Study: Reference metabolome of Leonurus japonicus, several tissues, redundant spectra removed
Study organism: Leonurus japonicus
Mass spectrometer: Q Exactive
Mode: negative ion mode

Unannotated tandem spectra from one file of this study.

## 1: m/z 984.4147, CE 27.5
	877.3931 = 100
	878.4009 = 8
	99.0199 = 5
	813.3981 = 4
	209.1297 = 3
	119.0502 = 3
	921.4152 = 3
	186.0563 = 3
	125.0359 = 3
	161.0251 = 2
	113.0720 = 2
	185.0715 = 2

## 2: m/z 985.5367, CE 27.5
	922.5424 = 100
	129.1034 = 7
	311.1988 = 7
	242.1868 = 6
	148.9388 = 5

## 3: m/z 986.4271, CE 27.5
	835.3792 = 100
	153.0672 = 7
	836.3820 = 6
	119.0503 = 5
	184.1099 = 5
	113.0719 = 4
	186.0560 = 4
	113.0358 = 4
	146.0612 = 4
	203.0827 = 3
	161.0245 = 3
	170.0932 = 2

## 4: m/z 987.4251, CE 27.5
	883.3796 = 100
	80.9169 = 65
	861.3989 = 16
	78.9189 = 15
	119.0503 = 8
	884.3816 = 7
	146.0612 = 5
	99.0202 = 5
	209.1290 = 4
	103.0150 = 4
	186.0564 = 4
	130.0626 = 3
	113.0721 = 3
	156.0424 = 2
	380.1368 = 2
	862.4145 = 2
	173.0389 = 2
	244.1118 = 2

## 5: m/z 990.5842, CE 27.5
	277.2174 = 100
	445.2361 = 60
	78.9591 = 10
	110.9854 = 6
	185.0218 = 4
	167.0116 = 4
	446.2380 = 2

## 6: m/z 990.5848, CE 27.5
	277.2175 = 100
	445.2365 = 96
	78.9592 = 24
	167.0117 = 15
	110.9855 = 13
	185.0222 = 4
	446.2398 = 2
	278.2212 = 2

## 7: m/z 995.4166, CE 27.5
	88.9881 = 100
	861.3977 = 12
	862.3996 = 2
	863.3980 = 2
